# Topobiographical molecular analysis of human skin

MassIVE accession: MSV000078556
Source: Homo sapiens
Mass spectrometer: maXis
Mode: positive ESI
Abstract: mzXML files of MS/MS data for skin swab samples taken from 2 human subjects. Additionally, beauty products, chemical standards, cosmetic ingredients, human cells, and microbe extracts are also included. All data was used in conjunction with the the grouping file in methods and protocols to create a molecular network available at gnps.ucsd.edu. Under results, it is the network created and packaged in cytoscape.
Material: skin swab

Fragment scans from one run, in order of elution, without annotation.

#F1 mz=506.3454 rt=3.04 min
117.057=37 125.062=37 132.915=37 134.066=37 140.167=43 149.094=37 167.104=38 178.011=37 211.098=38 262.115=37 263.127=71 265.142=100 267.159=91 292.126=63 307.161=40 321.129=72 321.165=43 366.108=40

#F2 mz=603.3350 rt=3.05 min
149.051=11 181.048=27 205.090=12 207.067=10 209.048=25 209.083=10 223.126=11 227.061=21 228.059=11 245.070=42 263.080=10 264.084=12 265.139=13 307.155=17 365.133=27 415.164=100 416.167=40 441.143=15

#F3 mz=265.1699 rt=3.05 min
107.083=24 115.057=28 117.068=23 125.058=27 145.064=20 155.059=24 173.059=56 174.065=26 190.062=28 203.067=23 205.085=73 209.117=100 210.123=27 217.082=59 229.139=21 235.096=38 249.148=38 263.128=23

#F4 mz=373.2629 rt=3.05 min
93.070=5 95.085=6 107.085=4 109.101=13 119.084=12 123.080=6 133.101=6 135.117=29 136.121=5 137.096=8 149.134=3 151.112=6 175.148=18 179.070=5 193.158=42 194.161=5 211.169=100 212.173=13

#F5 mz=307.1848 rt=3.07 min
111.009=44 125.058=41 143.049=49 170.075=41 183.009=47 191.073=39 199.048=42 206.085=49 216.146=46 224.095=41 227.141=46 231.177=41 251.089=42 253.167=41 271.139=39 273.189=39 291.046=42 305.134=100

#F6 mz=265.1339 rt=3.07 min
115.052=45 141.087=29 145.067=23 146.071=20 173.057=54 174.065=36 190.058=34 203.073=35 205.086=100 206.089=31 209.116=81 210.127=21 217.090=36 231.137=23 247.132=27 249.117=28 249.147=25 263.125=79

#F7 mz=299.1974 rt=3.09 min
103.053=9 107.049=100 108.053=25 128.060=10 129.069=9 133.063=30 145.044=10 165.095=9 183.102=11 187.112=24 188.125=9 209.118=13 215.072=9 231.136=14 249.147=33 257.246=10 267.160=40 268.094=14

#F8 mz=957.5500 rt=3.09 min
107.048=80 108.052=11 133.064=33 147.077=20 161.097=8 181.049=8 187.109=25 188.107=7 240.073=6 281.153=45 282.157=10 299.168=25 300.161=7 317.174=100 318.179=49 319.176=6 359.194=8 479.218=11

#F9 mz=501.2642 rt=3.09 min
134.070=35 167.160=36 207.039=42 216.029=36 216.108=38 225.143=44 231.056=36 231.150=36 234.085=36 265.137=53 309.173=36 321.143=36 337.107=100 338.107=48 339.120=38 481.127=53 498.691=41 499.243=41

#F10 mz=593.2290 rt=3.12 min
123.041=12 139.036=18 148.050=12 151.039=39 181.044=15 289.069=25 291.086=20 303.088=48 304.088=20 305.096=13 307.147=28 365.138=14 423.109=18 441.120=100 442.122=36 453.117=20 576.144=14 593.227=11

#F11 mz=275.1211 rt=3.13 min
107.049=100 108.059=8 111.076=9 123.085=9 125.096=9 130.050=11 130.076=8 139.109=9 143.087=9 149.059=9 169.051=39 175.150=8 191.043=8 210.103=9 219.141=8 220.095=10 239.153=8 273.170=18

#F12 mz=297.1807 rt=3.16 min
105.071=11 107.049=52 125.096=9 133.065=100 134.068=20 135.081=6 153.090=10 161.096=6 177.092=18 177.127=6 183.101=9 185.094=8 191.107=8 193.121=6 196.102=7 237.093=6 257.244=8 295.194=7

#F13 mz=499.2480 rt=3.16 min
107.049=40 128.055=26 133.071=27 152.047=29 153.070=25 163.045=26 181.050=56 182.058=31 185.113=42 220.990=27 267.079=29 283.150=28 337.102=100 338.109=38 364.102=29 437.228=27 496.679=59 497.186=62

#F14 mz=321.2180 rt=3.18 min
97.063=8 116.015=9 144.012=9 162.022=100 189.133=8 218.088=9 226.112=9 249.187=11 250.111=7 257.066=9 265.091=7 276.059=8 277.150=8 283.204=8 285.172=7 304.160=32 305.169=11 319.146=15

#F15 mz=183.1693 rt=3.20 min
97.063=10 101.058=5 110.037=6 119.090=5 125.060=6 139.023=5 139.109=6 142.064=5 147.067=5 153.057=16 154.057=5 156.137=100 157.143=17 159.068=6 160.053=6 160.078=5 165.128=5 181.050=38

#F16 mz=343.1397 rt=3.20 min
105.034=100 106.036=20 137.060=13 149.055=15 150.985=12 163.076=96 164.080=17 181.049=79 182.052=11 199.056=13 253.154=12 265.011=14 283.026=11 309.166=11 325.091=33 326.091=16 327.077=12 341.154=18

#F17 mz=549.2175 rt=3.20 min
133.029=5 181.047=5 189.132=5 229.117=5 233.077=25 234.078=7 247.085=5 337.104=100 338.108=41 339.108=6 339.139=6 344.151=5 365.134=7 441.153=5 445.656=8 477.787=5 514.507=6 538.792=6

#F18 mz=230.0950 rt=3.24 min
82.915=6 105.034=36 106.037=12 111.063=5 128.116=5 144.955=5 149.060=100 150.064=24 158.057=6 164.077=5 175.119=6 185.046=5 192.084=5 209.055=5 211.096=64 211.132=7 212.101=7 221.097=5

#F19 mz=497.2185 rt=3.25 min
110.034=6 125.060=17 151.040=100 152.041=9 153.052=9 154.063=8 169.049=26 170.053=7 185.079=39 186.083=7 191.035=5 275.093=11 295.080=24 296.080=9 300.171=6 313.090=41 314.098=8 337.103=10

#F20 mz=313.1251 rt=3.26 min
105.035=31 106.040=7 123.083=6 149.060=100 150.063=17 151.042=7 163.078=6 169.045=6 173.130=8 213.073=5 238.103=8 277.137=7 279.140=9 291.053=7 293.143=6 297.211=6 311.123=6 311.155=8

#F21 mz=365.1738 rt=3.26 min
92.054=28 121.068=29 150.138=29 161.063=32 163.070=33 165.023=31 165.095=29 183.098=47 187.109=31 192.136=28 195.099=67 243.100=40 251.127=51 309.169=65 324.103=35 340.729=32 363.174=100 363.202=65

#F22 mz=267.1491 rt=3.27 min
95.084=21 107.052=24 133.096=24 147.091=23 161.131=35 163.116=31 173.100=28 185.159=22 191.112=44 207.101=32 227.036=25 229.084=22 231.098=29 231.136=55 233.113=25 245.047=52 249.143=45 265.141=100

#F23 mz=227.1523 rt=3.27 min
97.065=13 105.033=21 109.100=25 111.044=42 119.085=15 121.099=20 123.080=16 123.118=13 135.117=24 149.059=94 153.128=31 163.111=37 181.122=100 182.123=14 191.106=49 207.138=18 209.116=26 209.153=20

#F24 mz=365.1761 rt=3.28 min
121.099=49 143.001=30 157.086=29 158.991=27 185.143=29 191.139=27 195.099=40 223.135=42 243.093=32 251.124=100 265.178=40 273.101=31 293.137=42 307.151=33 309.167=71 310.207=38 331.106=27 363.178=52

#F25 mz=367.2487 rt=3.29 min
167.065=9 167.106=5 195.099=8 209.112=4 218.074=5 222.124=5 251.125=44 252.128=9 267.105=4 291.160=7 293.136=9 309.166=17 310.173=4 315.154=4 341.139=4 356.742=4 365.136=100 365.192=18

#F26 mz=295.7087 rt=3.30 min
111.082=42 149.094=35 179.101=31 199.100=29 207.158=100 211.076=44 211.131=62 213.108=31 234.199=26 241.144=38 244.164=43 277.177=26 279.195=43 287.166=33 288.184=34 293.149=53 293.179=35 294.174=27

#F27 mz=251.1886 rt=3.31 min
98.958=53 105.066=57 123.116=53 125.109=62 127.076=85 134.119=62 146.046=53 157.106=57 175.120=72 183.082=66 193.041=60 204.170=55 230.141=57 233.113=57 235.173=55 249.115=100 249.143=81 249.184=55

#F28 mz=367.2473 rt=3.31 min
107.083=4 115.057=6 131.037=5 187.126=4 234.119=4 251.126=30 253.141=5 265.140=6 277.846=4 291.159=12 292.275=4 293.142=7 309.169=11 310.162=4 349.201=5 361.119=4 365.136=100 365.192=22

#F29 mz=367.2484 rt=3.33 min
99.048=4 105.072=4 137.131=4 149.102=4 193.945=4 251.126=21 252.133=13 256.060=4 282.087=5 295.165=4 297.071=4 305.171=6 309.165=10 349.163=4 349.194=6 365.134=100 365.192=18 365.230=5

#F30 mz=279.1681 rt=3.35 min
107.051=23 115.052=31 117.068=24 133.060=22 157.104=25 165.071=24 191.079=27 194.068=22 199.077=34 211.075=100 212.079=31 214.160=17 223.077=22 225.090=92 226.099=25 232.168=61 237.091=78 277.147=28

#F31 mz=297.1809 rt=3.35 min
107.049=29 115.054=17 128.064=10 131.049=16 135.082=13 155.058=10 160.990=11 161.092=12 183.105=12 199.073=21 211.074=80 212.078=20 225.091=34 237.089=26 241.084=31 279.137=100 280.142=29 295.152=13

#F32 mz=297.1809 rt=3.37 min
102.046=11 107.086=13 129.051=10 132.060=15 139.075=11 149.133=16 155.087=12 170.106=12 183.103=11 211.076=48 212.080=13 225.091=17 237.090=15 241.081=17 257.243=13 265.153=14 279.138=100 280.139=13

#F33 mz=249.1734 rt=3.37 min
98.003=62 102.044=60 105.068=57 111.086=60 117.070=60 127.083=60 133.023=64 147.043=60 167.052=57 176.079=62 187.072=60 189.122=55 191.060=83 198.084=55 209.156=57 213.980=55 235.090=57 247.127=100

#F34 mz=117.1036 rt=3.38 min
89.059=78 91.029=100

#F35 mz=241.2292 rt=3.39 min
105.033=67 121.097=67 123.119=60 137.098=49 152.061=45 163.077=87 163.111=85 178.063=47 195.138=49 198.149=71 207.135=65 213.069=47 223.134=67 225.148=93 230.099=58 233.095=49 239.086=58 239.124=100

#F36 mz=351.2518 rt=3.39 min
91.044=63 92.054=71 112.093=59 121.046=68 159.114=61 177.095=63 190.083=61 204.129=63 205.042=59 215.078=61 227.054=61 271.179=61 274.143=63 279.044=63 297.174=90 333.207=61 335.190=100 349.195=68

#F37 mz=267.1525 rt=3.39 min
115.055=11 117.066=10 136.078=10 151.102=13 161.059=10 161.096=10 165.088=15 166.063=14 178.104=10 180.081=11 183.101=12 194.112=10 207.088=15 209.058=11 233.160=10 241.054=15 249.146=14 267.156=100

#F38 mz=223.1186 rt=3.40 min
95.089=39 105.001=41 105.068=39 123.078=100 125.060=44 125.097=49 139.115=39 143.037=47 147.113=42 151.043=46 163.111=41 165.133=46 167.065=41 170.122=44 203.105=44 205.088=68 205.123=42 221.098=51

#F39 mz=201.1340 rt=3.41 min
95.086=6 101.059=40 111.043=87 111.078=5 120.996=5 121.073=6 129.055=100 130.060=9 137.093=6 137.131=5 145.020=7 147.064=7 155.103=9 156.105=6 163.108=8 166.095=6 183.099=14 191.104=7

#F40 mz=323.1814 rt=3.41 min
134.061=33 138.066=26 141.993=26 149.055=27 212.088=28 213.024=31 215.142=27 222.115=27 229.100=31 238.106=29 247.129=32 253.309=27 277.723=29 282.117=29 285.075=34 286.206=30 321.166=68 323.182=100

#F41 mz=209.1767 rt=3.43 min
105.034=9 105.069=7 107.085=13 109.102=7 117.069=7 119.083=10 121.105=13 123.118=9 133.098=8 135.115=7 137.095=8 147.115=7 149.060=23 149.097=22 149.131=12 153.091=7 165.127=100 166.129=16

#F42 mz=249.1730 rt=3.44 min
91.051=65 94.068=71 97.968=65 123.078=74 145.108=79 147.081=71 151.053=79 161.061=68 171.111=65 174.073=76 189.053=79 191.104=91 199.065=68 214.084=82 226.136=71 227.093=100 228.092=88 229.141=65

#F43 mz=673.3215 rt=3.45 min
125.059=11 137.056=9 151.039=100 152.041=10 163.073=8 181.050=61 182.052=12 217.082=6 225.110=7 295.081=8 313.093=85 314.094=9 327.159=17 331.153=18 343.105=15 344.103=8 345.165=7 469.106=8

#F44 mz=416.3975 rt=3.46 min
98.096=100 109.099=83 111.042=73 124.110=54 145.089=52 170.093=54 179.103=69 209.050=65 209.120=77 210.129=54 216.067=60 230.006=58 253.195=65 254.205=63 300.216=75 308.162=60 382.221=56 400.307=92

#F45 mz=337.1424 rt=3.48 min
105.070=17 119.047=18 157.161=19 179.175=19 187.074=19 195.090=16 198.067=16 202.123=16 215.069=19 215.185=18 223.108=30 229.117=16 231.138=17 281.130=30 302.679=17 316.157=16 324.218=17 335.181=100

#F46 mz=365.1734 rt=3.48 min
107.036=33 109.103=28 145.065=30 159.036=27 178.102=28 209.115=28 222.132=28 239.091=34 243.103=28 249.109=31 277.098=33 319.680=31 331.186=33 333.121=30 347.123=30 348.176=36 363.194=50 363.217=100

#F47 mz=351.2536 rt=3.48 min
107.085=27 149.090=30 151.083=27 153.110=26 155.104=28 193.122=27 211.130=31 215.110=34 226.085=26 247.086=26 249.090=27 255.180=42 299.149=27 301.704=27 335.189=27 336.147=31 349.163=100 349.202=95

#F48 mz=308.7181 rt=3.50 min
95.047=21 123.082=23 139.151=34 155.103=23 162.022=53 179.051=23 220.167=100 245.046=33 247.170=24 257.171=42 286.075=57 288.074=20 291.184=38 292.171=22 293.209=25 299.674=28 300.175=20 307.160=76

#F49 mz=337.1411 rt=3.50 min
105.036=11 159.087=13 162.026=18 177.092=12 183.130=12 184.141=13 200.065=13 201.095=11 207.108=16 209.125=11 217.197=13 249.143=13 268.051=12 275.076=15 299.203=15 317.140=15 321.161=17 335.184=100

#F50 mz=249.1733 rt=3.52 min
95.085=100 117.068=60 133.101=92 135.122=54 147.047=56 152.078=52 159.164=58 161.081=69 163.083=56 173.096=52 181.072=62 194.075=52 201.077=60 219.118=54 229.120=52 229.144=52 247.085=79 247.131=98

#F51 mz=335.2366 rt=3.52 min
105.036=11 116.018=18 118.012=6 130.054=6 144.012=9 149.061=10 150.062=16 156.036=7 162.022=100 164.019=9 171.116=10 192.994=6 204.172=7 205.107=7 215.148=25 231.150=7 318.173=34 333.168=10

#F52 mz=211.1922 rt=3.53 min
95.085=13 105.033=17 107.086=11 109.101=100 119.086=23 121.101=17 123.080=22 133.102=15 135.117=88 136.118=11 137.097=30 149.059=60 149.133=12 151.112=15 151.149=20 153.127=12 175.147=44 193.158=46

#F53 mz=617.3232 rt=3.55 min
107.048=54 107.087=22 115.040=29 158.993=22 160.106=19 232.073=17 283.168=23 317.115=55 335.097=18 339.122=27 340.130=29 365.140=21 407.209=18 418.675=19 434.957=18 614.254=53 614.754=100 615.248=78

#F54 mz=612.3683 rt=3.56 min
97.027=18 107.049=29 115.038=13 133.049=30 150.076=22 151.043=13 195.099=13 245.114=15 259.083=14 283.169=100 284.168=25 301.177=16 307.171=63 308.172=14 325.182=21 349.181=17 350.186=14 379.197=14

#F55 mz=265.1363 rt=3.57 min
115.054=24 116.015=13 128.061=11 144.011=13 145.066=29 156.058=9 162.022=13 173.058=80 174.061=26 190.062=50 203.070=27 205.086=100 206.090=19 214.162=12 216.150=47 217.085=42 223.097=16 235.096=16

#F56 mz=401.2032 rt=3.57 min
127.078=23 151.040=22 157.062=31 167.069=65 205.085=41 210.069=22 217.084=69 245.135=25 247.086=22 291.098=29 304.093=24 330.110=65 331.117=35 351.125=60 371.143=27 383.147=100 384.152=50 399.195=30

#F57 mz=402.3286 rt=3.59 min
109.065=7 143.106=11 145.048=8 153.058=8 163.044=8 233.078=8 233.115=6 245.138=7 323.189=7 331.191=7 351.123=9 365.195=9 371.150=6 383.146=10 384.154=10 386.258=7 400.134=8 400.268=100

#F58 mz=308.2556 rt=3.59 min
116.019=41 122.059=100 131.052=29 135.011=29 136.078=58 144.012=44 149.058=28 162.020=40 185.137=40 192.137=61 193.165=51 195.095=38 203.113=28 205.121=37 207.108=43 212.180=30 291.193=33 293.165=44

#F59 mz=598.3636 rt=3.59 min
91.053=9 109.103=11 124.998=27 165.090=10 184.073=100 185.079=18 185.124=10 201.109=10 212.122=11 222.117=10 223.061=10 277.140=9 283.153=14 306.169=10 337.105=10 367.187=10 434.687=10 513.317=14

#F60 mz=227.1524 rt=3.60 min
95.084=9 107.050=15 107.086=20 119.089=16 133.101=10 135.118=64 136.121=11 139.073=11 145.099=27 149.059=18 151.106=14 163.112=100 164.113=11 181.123=44 209.117=65 209.156=12 210.123=17 225.106=17

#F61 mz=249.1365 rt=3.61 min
109.105=85 121.064=89 131.083=85 145.104=74 149.063=78 152.061=78 158.057=89 161.093=85 169.070=78 175.084=96 205.159=89 215.139=78 216.090=93 216.784=85 217.044=85 217.088=81 219.052=100 237.839=78

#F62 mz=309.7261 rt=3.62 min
116.018=16 144.105=23 162.020=22 179.103=13 181.157=12 211.110=12 221.174=100 258.180=34 272.181=17 280.154=15 281.183=11 286.196=13 291.194=21 293.209=18 295.194=14 300.684=29 301.689=28 308.225=15

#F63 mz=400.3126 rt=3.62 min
95.046=48 99.080=46 117.033=54 139.068=50 147.125=46 151.033=46 152.039=48 167.104=48 197.152=67 207.062=100 231.078=58 259.133=54 279.123=56 283.716=54 314.177=48 345.229=48 383.152=71 383.197=65

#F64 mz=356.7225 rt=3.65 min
104.108=22 105.034=30 116.017=16 124.999=16 162.022=28 163.075=100 183.105=15 184.072=93 199.100=16 245.133=18 260.108=15 268.164=64 291.203=19 305.175=21 348.169=43 348.669=15 354.204=22 355.174=15

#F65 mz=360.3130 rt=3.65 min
105.015=8 105.033=44 106.035=11 125.099=12 135.078=7 143.106=8 145.060=8 155.074=8 162.022=10 163.075=100 164.077=10 186.072=7 209.151=10 211.146=8 283.191=14 284.195=12 291.195=11 308.193=10

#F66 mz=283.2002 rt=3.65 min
107.049=100 108.051=21 119.086=10 129.062=11 130.124=8 135.080=7 139.113=26 145.058=7 147.079=21 167.070=7 189.127=16 190.135=11 207.139=7 211.098=9 229.117=10 253.037=7 281.146=9 281.177=16

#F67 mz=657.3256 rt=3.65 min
107.047=7 131.047=5 133.064=7 139.054=5 140.045=5 157.096=5 171.059=6 181.049=100 182.052=11 255.136=5 263.160=6 297.147=5 321.145=8 339.158=9 343.103=34 344.107=11 345.144=5 405.171=5

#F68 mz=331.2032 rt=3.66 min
105.034=11 109.099=10 117.072=7 123.075=7 127.114=8 139.049=15 149.059=100 150.059=14 155.109=8 207.111=7 271.151=8 279.193=21 293.215=10 297.201=11 311.220=9 315.122=8 329.175=7 329.242=7

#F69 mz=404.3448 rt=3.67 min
121.060=64 132.057=62 148.115=77 159.083=77 160.054=69 161.134=62 173.097=72 177.079=69 181.115=64 183.095=92 227.188=64 233.078=100 250.051=67 309.157=85 327.182=69 338.111=64 349.191=87 385.194=79

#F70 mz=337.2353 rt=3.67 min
95.087=19 119.090=18 126.040=21 136.090=19 137.061=19 137.098=21 179.103=19 201.126=23 213.140=21 229.036=20 231.050=22 233.089=20 247.151=19 258.190=19 275.082=25 283.137=21 286.092=21 335.186=100

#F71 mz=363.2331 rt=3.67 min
105.030=65 155.104=26 155.120=47 157.056=39 162.021=37 163.076=82 163.146=29 164.078=86 167.142=67 195.103=45 209.050=32 217.144=70 273.134=38 291.196=35 326.202=31 345.225=100 346.167=29 347.173=29

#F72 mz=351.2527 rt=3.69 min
105.034=17 137.097=31 151.092=17 163.118=17 195.100=23 215.022=22 220.108=18 229.072=25 231.108=24 239.110=23 250.139=17 251.124=20 263.091=47 293.248=17 299.190=22 317.212=19 349.164=61 349.198=100

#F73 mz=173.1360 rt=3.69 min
91.051=8 93.070=5 95.048=8 95.085=35 99.083=8 109.102=24 113.058=8 113.133=5 119.085=28 127.111=17 130.072=5 137.096=34 138.097=16 139.101=5 145.065=5 153.087=5 155.107=100 156.109=16

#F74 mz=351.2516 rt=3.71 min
99.039=11 125.098=10 143.085=9 195.124=9 219.102=9 223.128=11 225.093=10 235.069=10 244.094=10 251.174=10 261.116=12 291.182=10 297.187=11 306.169=10 331.204=10 333.174=11 343.274=11 349.200=100
